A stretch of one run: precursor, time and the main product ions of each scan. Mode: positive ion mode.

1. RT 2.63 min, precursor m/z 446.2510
87.0464 3
103.0352 13
103.0855 4
133.0836 18
147.0613 5
148.0575 3
175.0938 11
177.1098 17
191.0880 6
197.0958 3
221.1400 4
235.1206 6
243.2015 4
251.1374 4
309.1859 4
315.1568 5
320.1228 4
411.2294 4
427.2556 3
429.2328 100
430.2337 26
444.2772 5

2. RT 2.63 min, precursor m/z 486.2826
129.1100 4
160.0944 6
177.1080 4
204.1239 22
220.1449 8
248.1465 31
249.1498 4
264.1801 7
269.1105 4
292.1757 40
304.0739 4
308.1985 5
315.1878 6
336.1980 27
372.1536 4
380.2284 7
424.2663 4
442.2619 11
458.2934 11
459.3039 8
484.2358 8
486.2885 100

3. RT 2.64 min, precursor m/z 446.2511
101.0585 7
103.0389 17
129.0985 6
130.0699 6
131.0729 8
133.0866 7
134.0875 10
147.0724 8
177.1074 18
235.1199 8
295.1642 7
315.1359 7
317.1472 6
327.2100 15
347.6890 7
383.2353 9
411.2214 10
427.1718 7
429.2306 100
430.2379 14
431.2331 8
437.7378 9

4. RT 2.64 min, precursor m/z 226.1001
103.0748 5
113.0179 7
139.1505 5
151.0363 7
202.9301 8
226.1017 100

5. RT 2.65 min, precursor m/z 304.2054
86.1042 4
88.0752 4
125.0957 5
143.1131 4
171.1094 24
172.1132 5
173.1281 3
212.8994 2
215.1264 100
216.1328 11
217.1305 3
230.0434 3
239.1748 3
241.1130 3
243.1501 4
257.0515 4
258.0346 3
261.1530 3
270.1044 5
276.0592 3
279.0872 2
302.2114 2

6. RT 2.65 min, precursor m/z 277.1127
120.0794 100
132.0922 6
161.1104 5
166.0775 11
167.0905 4
188.1109 6
204.1272 8
209.0032 4
231.1069 9

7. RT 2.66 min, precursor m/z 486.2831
117.0718 23
161.0887 25
163.0732 28
204.1213 50
205.1278 33
211.1221 21
248.1478 38
273.1258 24
281.1409 22
292.1718 26
316.1830 25
319.1199 30
325.2015 27
332.1086 25
336.2100 30
354.2131 26
383.2441 23
412.2546 23
420.1827 27
461.1780 36
484.2344 26
486.2820 100

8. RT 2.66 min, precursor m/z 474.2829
120.0775 8
189.1389 6
228.1276 7
230.1555 6
271.1133 100
272.1168 23
281.1231 6
309.1971 7
327.2045 6
335.1838 6
344.1793 8
361.1533 8
383.2235 8
427.7331 7
429.2258 8
429.2668 6
456.2770 30
457.2452 15
459.1713 7
459.2792 39
460.2852 19
464.7465 7

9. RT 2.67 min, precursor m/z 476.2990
89.0573 7
131.0684 2
133.0836 23
134.0882 3
177.1101 16
221.1382 6
265.1636 4
271.1125 14
371.2299 4
415.2478 2
459.2791 100
459.3539 2
460.2825 21
461.2857 6
476.3059 87

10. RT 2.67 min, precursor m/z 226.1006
85.1000 5
87.0435 3
113.0160 9
188.9703 7
204.9702 4
209.1131 4
226.1026 100

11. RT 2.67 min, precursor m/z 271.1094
181.1206 60
184.0702 55
191.9940 74
213.9901 24
221.1704 25
222.9605 73
230.0158 40
247.0205 100
248.0190 35

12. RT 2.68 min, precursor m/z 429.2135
87.0948 7
132.1041 19
133.0866 7
138.0636 7
173.0845 7
188.1311 8
226.1065 100
227.1136 18
228.0661 9
228.1163 51
229.0941 7
248.1439 8
301.1094 9
309.1243 7
321.2134 7
342.2025 8
351.6707 7
374.1727 7
385.2585 9
387.1660 7
415.2491 12
426.7145 8

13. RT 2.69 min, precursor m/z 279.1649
86.0957 35
87.0974 8
91.0543 6
120.0781 43
129.0514 6
132.0993 4
150.1191 7
166.0824 20
167.0849 5
186.1225 2
188.1284 6
221.0608 14
233.1666 15
253.0481 8
255.0072 9
257.0334 8
261.1660 10
279.1687 100

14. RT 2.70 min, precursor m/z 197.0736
151.0292 18
156.9828 16
197.0775 100

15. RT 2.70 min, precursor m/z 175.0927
83.0844 20
111.0808 32
139.0739 13
141.0854 6
157.0850 100
157.1603 3
158.0005 7
158.0867 7
159.0886 9
175.0960 69

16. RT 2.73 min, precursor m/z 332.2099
91.0536 15
132.1025 18
153.0938 18
156.0816 14
173.0928 11
173.1275 48
174.1315 22
183.1110 19
201.1245 100
212.1242 17
215.1327 17
219.1430 43
233.0688 14
234.9027 24
235.1483 13
241.1370 26
249.1071 25
249.1711 12
272.1741 16
277.1237 19
298.2078 21
299.1166 28

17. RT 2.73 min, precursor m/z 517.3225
170.0816 17
177.1097 38
199.1527 16
218.1382 21
227.0785 20
245.1340 19
262.1214 24
268.0616 19
285.0924 19
305.1661 18
306.1838 17
350.2065 17
356.2201 22
380.2179 18
405.1277 16
429.2377 27
473.2565 100
474.2643 28
478.1793 19
500.3015 28
503.2564 17
515.7948 17

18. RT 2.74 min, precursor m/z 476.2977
89.0586 7
103.0371 5
133.0836 21
177.1090 15
178.1120 2
221.1341 3
235.1141 2
236.1245 3
262.1299 2
265.1671 5
280.1343 3
309.1936 2
343.1959 3
429.2620 4
459.2795 100
460.2841 16
461.2865 6
473.2706 5
474.2043 3
474.2308 3
474.2639 3
474.3307 2

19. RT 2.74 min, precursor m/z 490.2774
87.0436 5
89.0566 7
103.0375 41
120.0812 5
133.0850 40
163.0957 5
175.0989 7
191.0895 6
192.1019 5
206.0869 4
221.1369 5
228.1157 5
234.1200 5
235.1190 7
263.1530 7
279.1421 5
386.2046 5
395.1666 4
456.2515 7
473.2588 100
474.2676 45
475.2554 12

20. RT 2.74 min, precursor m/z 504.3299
103.0395 21
121.0821 26
122.0860 29
169.0965 23
177.1067 34
184.0553 24
186.1360 27
235.1139 29
275.1768 25
279.1298 27
308.1550 20
327.1919 23
334.1859 24
337.2089 26
413.2178 29
416.2641 20
431.6961 23
459.2765 100
486.2880 32
489.2999 36
502.2827 24
502.7121 32

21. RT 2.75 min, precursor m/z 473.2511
89.0579 80
103.0421 31
126.0995 31
131.0664 29
133.0808 30
147.0650 35
177.1078 61
183.1027 32
191.0918 49
201.1232 44
212.0541 30
215.1447 34
229.1273 30
308.1277 39
323.1735 34
325.1759 31
343.1704 29
344.1875 30
411.2348 31
459.2800 100
471.2411 39
471.6828 31

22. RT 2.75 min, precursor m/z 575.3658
91.0533 14
102.0542 20
133.0861 13
171.1127 13
204.1173 12
206.1327 15
213.0855 13
236.1215 13
245.0799 12
263.1316 13
278.1252 16
292.1716 26
336.2006 34
338.2229 19
383.2429 15
386.1996 15
439.2466 16
485.2150 15
530.3182 100
530.7303 13
560.3221 26
571.7735 16

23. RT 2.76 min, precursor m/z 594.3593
89.0578 10
101.0575 9
107.0752 10
133.0837 49
134.0895 9
177.1085 19
229.1374 12
252.1572 9
394.2477 9
463.3431 10
464.8894 12
489.3076 11
525.2885 11
541.5494 10
551.8776 11
575.3582 9
577.3495 100
578.3406 45
579.2798 9
579.3602 11
580.3461 9
592.3688 10

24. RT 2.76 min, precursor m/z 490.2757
103.0364 22
110.0732 31
120.0808 23
129.0981 31
133.0816 42
217.1179 24
227.9996 19
261.1172 25
286.1285 19
292.1091 22
314.6970 24
402.2133 20
438.1996 19
466.1445 19
469.0584 24
471.3022 19
473.2636 58
474.2585 34
475.2605 28
484.2577 25
487.2101 21
490.2803 100

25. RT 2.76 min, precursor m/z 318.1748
86.0933 10
130.0628 13
132.0771 15
135.0764 9
159.0903 52
160.0925 18
164.0374 8
185.1379 9
187.1118 10
188.0716 19
189.0717 19
197.1696 11
203.1290 10
205.0965 12
245.1343 10
259.0609 9
272.1793 11
283.1515 9
301.1565 100
302.1512 15
305.1630 16
318.1792 69

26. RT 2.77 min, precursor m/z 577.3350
101.0577 26
133.0837 45
177.1117 33
189.1092 50
201.1222 31
217.1024 24
233.1378 26
242.1516 28
269.0140 30
310.2103 28
336.2027 22
358.7585 28
377.1666 30
415.2419 21
424.2457 23
504.2628 23
533.2834 24
539.2331 24
543.2484 21
558.3101 27
574.3315 43
577.3300 100

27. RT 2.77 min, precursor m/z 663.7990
125.0562 56
143.1168 53
156.0741 44
177.0923 55
212.1043 57
224.1027 44
224.1419 72
226.1225 54
242.1443 54
272.0988 56
274.1383 100
309.9608 57
350.1279 55
355.1236 52
370.1834 54
480.2479 70
487.2240 58
551.0502 47
566.2967 47
622.0157 49
643.2855 48
661.2821 66

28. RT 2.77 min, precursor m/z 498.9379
86.0571 14
89.0583 12
106.0475 18
110.0766 10
132.1037 14
156.0757 12
201.1236 22
213.1316 10
229.1251 11
258.1100 13
286.1406 11
321.2677 12
322.2438 23
345.2203 15
369.2114 11
427.2035 12
435.3389 31
438.2428 14
452.2813 13
453.3406 100
454.3448 26
496.2177 11

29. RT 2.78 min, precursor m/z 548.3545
89.0560 2
133.0846 7
177.1070 3
178.1199 1
221.1454 2
262.1683 1
263.1744 1
306.1964 1
351.2099 1
388.2011 1
395.2461 1
459.2793 1
485.2992 1
502.2420 1
503.3096 13
504.3093 4
505.3154 1
530.3228 2
531.3170 1
545.3298 1
546.2972 1
548.3626 100

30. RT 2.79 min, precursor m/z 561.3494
186.1210 6
218.1386 30
262.1633 46
263.1666 11
266.1610 6
306.1899 41
308.1942 5
350.2157 70
351.2194 15
394.2425 12
395.2521 10
419.1848 6
429.2406 5
438.2714 10
502.3189 7
526.3198 7
541.2481 6
544.3297 100
545.3337 27
546.3330 7
552.2706 8
559.1113 7

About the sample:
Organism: Homo sapiens
MS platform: maXis
Preparation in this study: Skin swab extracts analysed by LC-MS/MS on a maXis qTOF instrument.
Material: skin swab extract
Dataset: skin swabs
Tags: skin swabs, lesions
Repository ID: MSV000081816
